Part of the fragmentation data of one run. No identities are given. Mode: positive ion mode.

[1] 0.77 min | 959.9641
(959.9744) 100
(646.8591) 35
(722.4109) 32
(931.6829) 22
(847.6723) 17
(790.9645) 5

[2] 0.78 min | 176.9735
(176.9740) 100
(146.9606) 22
(96.9352) 17
(158.9637) 15
(140.9599) 15
(159.9668) 12

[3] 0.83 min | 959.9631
(959.9628) 100
(451.9899) 34
(627.1713) 29
(760.2079) 22
(727.2907) 19
(857.6288) 15
(829.5935) 12
(740.4518) 4

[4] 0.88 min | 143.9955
(84.9590) 100
(120.9760) 42
(102.9693) 39
(125.0226) 38
(88.9534) 38
(125.0525) 33
(133.9832) 33
(84.9779) 28
(121.0059) 8

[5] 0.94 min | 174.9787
(174.9756) 100
(158.0021) 15
(132.0321) 12
(125.0017) 12

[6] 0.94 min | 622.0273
(622.0256) 100
(444.3289) 16
(531.1298) 15
(542.0581) 15
(305.8338) 14
(541.0261) 13
(569.0709) 12
(400.9654) 11
(446.9668) 11
(566.9821) 11
(347.9662) 10
(185.9523) 9
(547.9578) 9
(224.9398) 9
(265.9489) 9
(410.8521) 9
(598.3191) 8
(285.9491) 8

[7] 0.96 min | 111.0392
(100.0308) 100
(88.0244) 99
(97.0293) 56
(87.0061) 56
(108.8455) 7

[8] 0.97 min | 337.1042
(337.1044) 100
(212.9288) 36
(231.9023) 33
(136.0769) 27
(295.1546) 27
(310.9119) 20
(191.0640) 19
(279.1723) 15

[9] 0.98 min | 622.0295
(622.0288) 100
(477.9930) 15
(399.8622) 13
(461.4251) 13
(267.9351) 12
(310.0176) 11
(553.7573) 10
(573.4420) 10
(331.9487) 9
(477.7379) 9
(475.9987) 9
(499.3263) 9
(274.9299) 9
(541.0104) 8
(289.9400) 8
(290.9471) 8
(349.9723) 7
(249.9925) 7

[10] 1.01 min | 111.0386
(88.0241) 100
(79.0182) 99
(111.0405) 40
(100.0373) 30
(87.0018) 12
(94.0091) 5

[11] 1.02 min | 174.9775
(174.9749) 100
(158.0032) 34
(133.9715) 32
(116.9774) 26
(156.9696) 23
(125.0051) 14
(150.9667) 13
(152.9961) 10
(141.0737) 9

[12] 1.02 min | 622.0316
(622.0301) 100
(271.9252) 8
(464.8674) 8
(391.3118) 7
(226.9744) 7
(518.1486) 7
(563.2247) 7
(558.0102) 7
(246.9228) 6
(351.9678) 6
(553.3610) 6
(226.9158) 6
(534.8062) 6
(323.2239) 5
(316.9505) 5
(541.8348) 5
(227.9256) 5
(309.9589) 5

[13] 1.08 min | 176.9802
(158.0034) 100
(158.9577) 62
(113.9616) 60
(170.9624) 56

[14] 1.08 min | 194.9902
(176.9847) 100
(135.0433) 14

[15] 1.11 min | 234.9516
(234.9491) 100
(175.0484) 25
(193.0024) 25
(101.0597) 24
(157.0205) 22
(211.0169) 19
(207.0273) 18
(216.9336) 16
(218.9519) 7

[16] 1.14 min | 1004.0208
(943.9878) 100
(944.9980) 26
(639.6810) 11
(749.1663) 9
(788.7759) 9
(941.6834) 7
(869.5283) 6
(501.7974) 6
(945.0515) 6
(946.0154) 5
(946.1183) 5
(946.9948) 4
(925.5743) 4
(430.9556) 4
(810.9959) 3

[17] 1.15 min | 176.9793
(176.9794) 100
(158.0011) 40
(158.9853) 36
(160.0779) 33
(159.0067) 23
(135.9429) 22
(174.9695) 14

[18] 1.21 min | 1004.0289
(943.9990) 100
(638.0080) 19
(769.9061) 17
(945.0056) 14
(855.8496) 10
(943.6085) 10
(593.4610) 10
(836.8181) 9
(157.0819) 9
(905.5656) 9
(732.8003) 8
(944.8746) 8
(922.0433) 8
(948.6757) 7
(945.9902) 7
(637.9180) 6
(927.0010) 5

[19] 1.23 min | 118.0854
(118.0864) 100
(118.0476) 19

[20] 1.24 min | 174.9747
(104.0673) 100
(156.9854) 90
(138.9630) 88
(155.0530) 88
(158.0032) 77
(106.9919) 75

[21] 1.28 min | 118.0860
(118.0862) 100
(117.0772) 9

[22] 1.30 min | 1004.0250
(943.9912) 100
(945.0005) 24
(945.9863) 16
(620.9469) 10
(86.0953) 10
(500.9801) 10
(896.2890) 8
(131.0012) 7
(598.7432) 6
(851.6780) 6
(691.7760) 6
(545.9366) 6
(549.5270) 5
(946.0396) 5
(706.7868) 5
(625.3501) 4
(944.1114) 4
(806.6777) 3

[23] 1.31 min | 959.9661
(959.9701) 100
(733.2570) 12
(136.0705) 10
(768.7109) 9
(956.5532) 8
(852.2054) 8
(895.1432) 7
(825.9741) 5
(882.2049) 5
(957.9619) 5
(847.9331) 5
(950.4988) 5
(586.8875) 4
(858.7972) 2

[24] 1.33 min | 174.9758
(174.9794) 100
(125.0025) 64
(157.9953) 37
(156.9748) 21
(157.9526) 7

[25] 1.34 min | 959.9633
(959.9666) 100
(789.4446) 21
(136.0755) 16
(957.9831) 16
(622.7687) 15
(875.1718) 15
(556.7647) 15
(657.9620) 14
(800.8040) 14
(815.6789) 14
(699.9906) 13
(592.7928) 13
(796.9001) 11
(922.0563) 11
(581.9180) 8
(686.6854) 8
(768.6829) 8
(824.9913) 8

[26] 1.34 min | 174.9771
(174.9770) 100
(125.0015) 20
(156.9598) 18
(165.0872) 14
(106.9913) 12
(147.0311) 9

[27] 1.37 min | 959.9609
(350.0484) 100
(957.9912) 90
(359.9561) 74
(902.6101) 67
(892.7839) 62
(695.9246) 52

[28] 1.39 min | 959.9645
(959.9642) 100
(605.7938) 22
(835.1263) 16
(722.8685) 14
(554.9486) 13
(715.9650) 12
(796.3491) 12
(401.9261) 9
(444.0161) 5

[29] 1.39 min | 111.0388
(88.0214) 100
(97.0298) 76
(108.5346) 53
(90.5256) 10
(98.5125) 9

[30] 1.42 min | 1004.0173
(943.9894) 100
(84.9087) 18
(821.6450) 15
(805.8404) 14
(841.6174) 13
(535.7543) 13
(944.0981) 12
(944.9873) 12
(473.8218) 11
(859.6240) 10
(945.0316) 9
(545.9384) 9
(756.7009) 8
(351.9903) 8
(649.6993) 8
(946.0461) 7
(692.5183) 5
(945.1128) 5

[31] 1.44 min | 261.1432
(132.1035) 100
(235.0771) 55
(198.1106) 53
(86.0993) 44
(243.0204) 40
(144.0829) 35
(216.0542) 32

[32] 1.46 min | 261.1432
(132.1036) 100
(244.1190) 41
(244.0208) 35
(84.0467) 33
(247.1510) 29
(230.9345) 25
(198.1126) 23
(252.7917) 16
(245.0461) 14
(171.1224) 11
(253.0751) 10

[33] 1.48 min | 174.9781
(174.9771) 100
(146.0292) 25
(125.0052) 25
(115.0283) 21
(106.9932) 20
(116.9776) 18
(156.9762) 17
(107.0138) 16
(105.0375) 15
(88.0131) 14
(130.0829) 13
(159.0754) 12

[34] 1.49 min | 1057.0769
(943.9955) 100
(944.9948) 40
(136.0590) 12
(136.0722) 11
(929.1380) 7
(854.7654) 7
(949.5391) 6
(966.7435) 6
(531.2061) 3
(344.3735) 3

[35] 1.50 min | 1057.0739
(943.9796) 100
(945.0003) 39
(537.0352) 11
(897.7150) 11
(136.0767) 10
(137.0705) 10
(992.6104) 9
(834.7014) 9
(964.1837) 8
(935.1459) 7
(790.7854) 7
(840.6807) 7
(945.0559) 6
(944.2567) 6
(947.0174) 6
(690.6901) 5
(944.4450) 4
(474.7539) 4

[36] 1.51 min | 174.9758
(174.9775) 100
(125.0022) 23
(132.0379) 18
(156.9740) 14
(158.0373) 8
(154.0575) 7
(158.1851) 5
(158.1629) 3

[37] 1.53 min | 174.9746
(124.9990) 100
(144.9800) 79
(106.9919) 59
(148.0475) 37

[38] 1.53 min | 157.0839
(157.0836) 100
(143.5591) 4

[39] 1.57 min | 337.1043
(337.1040) 100
(205.0632) 24
(238.8950) 15
(314.1386) 14
(327.9148) 12
(116.0685) 9
(319.0239) 8
(257.9847) 7
(315.8908) 7
(321.9023) 3

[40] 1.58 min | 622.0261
(622.0258) 100
(450.8507) 11
(269.9337) 11
(167.0171) 10
(287.9409) 9
(511.9275) 9
(604.9854) 8
(356.8573) 8
(294.8882) 8
(304.9587) 7
(412.7606) 7
(375.8244) 7
(450.9814) 7
(331.9408) 7
(289.9438) 7
(446.8627) 7
(448.8667) 6
(207.9878) 6

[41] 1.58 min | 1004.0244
(943.9897) 100
(944.9987) 19
(637.6908) 11
(174.0346) 9
(84.9292) 8
(922.0338) 7
(921.9964) 6
(903.0064) 5
(944.1588) 5
(970.0544) 5
(726.6630) 4
(829.6288) 4
(929.1218) 4
(902.0372) 4
(945.9919) 4
(946.3412) 3
(950.8729) 2

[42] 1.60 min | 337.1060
(337.1027) 100
(183.1014) 14
(254.8699) 11
(317.2043) 10
(250.9476) 9
(185.9001) 8
(319.2184) 8
(105.0671) 8
(326.9193) 8
(302.8905) 7
(213.9044) 6
(274.8841) 6
(300.8874) 5
(83.0198) 5
(309.8969) 4
(308.9177) 3

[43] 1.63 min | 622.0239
(622.0317) 100
(540.0136) 15
(269.9444) 13
(247.9625) 12
(470.8246) 12
(331.9538) 11
(352.9529) 10
(244.9359) 9
(531.4534) 9
(339.3927) 8
(414.9793) 8
(246.9162) 8
(333.9445) 8
(510.8419) 7
(271.9204) 7
(506.8248) 7
(287.9394) 6
(442.8556) 6

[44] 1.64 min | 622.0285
(622.0259) 100
(289.9443) 11
(227.9287) 10
(228.8920) 7
(462.7898) 6
(476.0042) 6
(607.0933) 6
(285.9963) 6
(267.9455) 6
(314.8419) 6
(226.9222) 6
(436.9572) 6
(393.9741) 5
(539.9973) 5
(391.9879) 5
(428.8526) 5
(457.8430) 5
(566.7957) 4

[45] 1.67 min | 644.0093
(644.0184) 100
(408.0332) 48
(467.3345) 31
(514.8464) 27
(568.7888) 27
(576.4171) 26
(588.3876) 23
(535.3763) 19
(536.8368) 17
(611.7473) 17
(595.7825) 14
(470.1828) 14
(469.8685) 13
(623.2106) 13
(586.8513) 9
(471.9043) 8
(469.1791) 5

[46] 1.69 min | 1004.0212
(943.9909) 100
(944.0585) 23
(565.9836) 11
(944.9818) 10
(872.0202) 8
(943.8677) 8
(881.9749) 7
(652.7056) 6
(946.0101) 6
(962.0619) 6
(433.9025) 6
(922.0374) 5
(901.9281) 5
(717.9912) 4
(922.9740) 4
(822.6478) 4
(945.4993) 3
(761.7653) 2

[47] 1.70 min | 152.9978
(125.0014) 100
(152.9959) 75
(135.0041) 41
(106.9911) 40
(136.0767) 33

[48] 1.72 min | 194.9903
(194.9935) 100
(176.9800) 62

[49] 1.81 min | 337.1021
(335.1690) 100
(302.8947) 42
(222.8872) 38
(327.3948) 31
(248.9372) 28
(308.9066) 27
(317.2041) 26
(320.8930) 26
(256.8930) 20
(254.8870) 15
(275.1497) 8

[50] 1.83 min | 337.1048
(337.1051) 100
(308.9154) 24
(320.9024) 20
(335.1637) 19
(290.9758) 18
(269.9064) 17
(335.1330) 13
(290.8943) 11
(284.8485) 11
(276.9710) 10
(299.8900) 10
(316.8928) 9
(275.1565) 9
(211.0257) 8
(319.2849) 7
(333.1176) 6
(144.0793) 4

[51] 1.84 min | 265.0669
(265.0642) 100
(149.9821) 36
(249.0056) 34
(263.1445) 32
(218.9313) 24

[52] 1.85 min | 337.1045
(337.1040) 100
(335.1680) 57
(309.2238) 11
(299.9039) 10
(294.9389) 8
(300.9698) 5
(321.7126) 5
(238.0528) 3
(290.8461) 2
(320.1647) 1

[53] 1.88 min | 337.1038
(337.1065) 100
(335.1677) 48
(231.9334) 19
(300.0940) 18
(305.3743) 16
(290.1892) 14
(272.8864) 13
(294.9118) 11
(175.1299) 11
(178.0632) 11
(335.2050) 11
(319.2580) 10

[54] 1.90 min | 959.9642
(959.9756) 100
(177.0925) 13
(395.4817) 10
(337.0941) 9
(504.1191) 9
(785.6560) 8
(616.7371) 7
(837.2163) 6
(355.9077) 6
(567.0411) 6
(892.6777) 6
(436.0799) 6
(949.8535) 6
(611.7380) 6
(719.7664) 6
(843.6415) 5
(958.0106) 4
(816.6731) 4

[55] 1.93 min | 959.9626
(959.9689) 100
(957.9938) 10
(505.8077) 10
(910.1371) 8
(398.1273) 8
(745.7484) 8
(233.0939) 6
(757.3373) 5
(595.8946) 5
(907.1224) 5
(346.1097) 5
(900.0455) 4
(643.9726) 4
(758.8799) 4
(659.9893) 4
(902.0648) 3
(768.2169) 3
(117.0456) 2

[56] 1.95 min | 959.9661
(959.9697) 100
(726.6390) 14
(957.9643) 14
(638.7056) 14
(684.1320) 12
(810.6950) 12
(822.3082) 11
(291.1549) 10
(877.9152) 8
(503.0522) 7
(825.9705) 6
(384.1835) 4
(615.7272) 4
(814.8146) 4
(956.5834) 4

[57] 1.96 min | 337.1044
(335.1706) 100
(337.1021) 29
(335.2407) 13
(230.9583) 12
(335.2598) 11
(269.9188) 11
(330.3950) 10
(119.0916) 8
(249.0524) 7
(335.2916) 7
(319.1999) 6
(308.8683) 5
(183.1178) 5
(276.9066) 5
(303.0179) 3

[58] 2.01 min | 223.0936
(223.0908) 100
(191.0053) 28
(131.9764) 23
(205.0828) 22
(139.0387) 18
(133.0158) 17
(121.0975) 14
(144.9695) 6
(178.9959) 6

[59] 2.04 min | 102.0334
(88.0225) 100
(84.9582) 54
(97.0272) 31

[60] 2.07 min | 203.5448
(184.9694) 100
(156.0159) 18
(143.0242) 16
(174.0229) 15
(151.0403) 12
(185.9680) 6

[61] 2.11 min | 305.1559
(305.1557) 100
(137.0627) 20
(256.1307) 12
(138.0636) 8
(94.0395) 7
(84.0794) 6
(265.1506) 6
(185.0845) 6
(303.1485) 5
(288.9307) 5
(243.2297) 4
(285.1057) 4
(173.0909) 4
(195.0088) 1

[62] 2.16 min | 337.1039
(337.1063) 100
(275.9696) 23
(284.8785) 19
(329.1702) 17
(291.1148) 16
(257.8802) 16
(278.2123) 14
(302.8723) 13
(317.0033) 13
(243.0286) 12
(290.8918) 12
(299.0515) 11
(308.9085) 11
(335.2276) 8

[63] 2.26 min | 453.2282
(453.2281) 100
(346.8349) 10
(359.2574) 9
(314.3046) 9
(339.3896) 7
(322.8369) 7
(368.8917) 7
(416.1775) 6
(429.8354) 6
(419.7005) 6
(373.1264) 6
(295.9456) 5
(257.0928) 5
(414.8514) 5
(393.0683) 4
(397.1483) 3
(394.1772) 2
(281.1045) 2

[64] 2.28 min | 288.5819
(259.0671) 100
(268.0682) 76
(278.0777) 48
(277.0695) 42
(193.0126) 37
(243.0472) 37
(114.0597) 36
(147.1144) 35
(161.0887) 32
(87.0962) 32
(220.9310) 31
(227.1285) 31
(232.0580) 29
(86.0956) 29
(212.1388) 28
(261.8644) 27
(229.0689) 26
(139.0350) 25

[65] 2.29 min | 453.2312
(453.2291) 100
(361.9646) 12
(378.8594) 11
(245.8662) 10
(337.1362) 10
(89.0593) 9
(157.1348) 9
(371.8340) 9
(224.8932) 9
(189.0318) 8
(404.0915) 7
(374.0546) 7
(342.9777) 7
(357.1565) 7
(396.8523) 7
(367.0267) 6
(338.1053) 6
(365.8680) 6

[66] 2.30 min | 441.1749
(441.1702) 100
(434.1709) 17
(424.8170) 13
(323.8712) 13
(139.0405) 13
(397.8551) 12
(366.9080) 8
(408.3981) 8
(259.0976) 8
(113.0307) 8
(426.1451) 7
(237.0994) 7
(382.1576) 7
(415.8149) 7
(383.1456) 7
(375.0330) 6
(378.4040) 6
(170.0563) 6

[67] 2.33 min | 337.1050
(337.1083) 100
(326.1128) 22
(219.9277) 19
(254.8885) 17
(198.9270) 14
(276.0852) 13
(238.9391) 12
(239.2418) 10
(294.9071) 10
(195.0821) 8

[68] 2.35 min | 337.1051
(337.1043) 100
(248.8651) 16
(335.1975) 15
(260.9610) 14
(307.1432) 14
(117.0894) 13
(231.9027) 13
(232.9366) 12
(327.9165) 11
(279.1505) 11
(278.1076) 10
(291.8978) 10
(299.9861) 10
(254.8829) 10
(283.0529) 9
(320.8981) 9
(211.0896) 9
(276.9474) 9

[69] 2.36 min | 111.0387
(88.0234) 100
(109.0406) 56
(100.0124) 51
(99.0129) 39
(100.0308) 31
(87.0014) 11
(97.0356) 11
(90.8790) 6

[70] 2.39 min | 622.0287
(622.0310) 100
(229.9250) 14
(395.1231) 12
(426.1650) 11
(458.3990) 10
(580.9578) 9
(469.9454) 8
(479.0092) 8
(488.4003) 8
(619.8078) 8
(482.0376) 7
(447.4940) 7
(254.9158) 7
(234.0612) 7
(393.1351) 7
(343.1299) 7
(285.9507) 7
(539.9993) 7

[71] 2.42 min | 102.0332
(97.0282) 100
(79.0177) 59
(88.0226) 24
(84.9555) 19
(100.0533) 4

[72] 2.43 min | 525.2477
(525.2516) 100
(418.8394) 24
(283.1163) 23
(437.8806) 23
(523.1096) 22
(213.9700) 20
(399.3698) 19
(199.1775) 19
(470.0792) 19
(475.9218) 18
(408.9221) 17
(398.8140) 15
(509.6068) 15
(408.9930) 15
(409.3250) 14
(193.0835) 14
(411.0348) 14
(431.2802) 13

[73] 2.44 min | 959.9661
(959.9650) 100
(859.1476) 11
(958.0089) 11
(888.7292) 9
(957.3334) 9
(579.1734) 9
(789.5841) 8
(810.8354) 8
(863.0826) 7
(423.9745) 7
(756.7764) 6
(626.1304) 6
(778.7346) 6
(717.9832) 5
(423.8479) 5
(868.8459) 4
(600.8547) 4
(290.3180) 3

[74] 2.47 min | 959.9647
(959.9623) 100
(957.9871) 12
(868.7567) 10
(437.0866) 8
(828.6415) 8
(329.0985) 8
(924.5800) 7
(561.1870) 7
(706.7393) 6
(742.3856) 6
(884.6487) 6
(922.1603) 6
(478.3657) 6
(653.1580) 5
(937.9997) 5
(731.0617) 5
(859.0862) 5
(411.1379) 4

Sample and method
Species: Homo sapiens
Instrument: maXis
Study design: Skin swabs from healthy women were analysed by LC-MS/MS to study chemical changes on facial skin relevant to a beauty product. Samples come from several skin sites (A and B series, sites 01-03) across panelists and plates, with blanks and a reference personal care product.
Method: C18 reverse phase, ESI positive, maXis
Clinical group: healthy
Material: facial skin swab
Extract: ethanol-water 1:1
Dataset: Shiseido skin samples
Tags: skin, beauty products
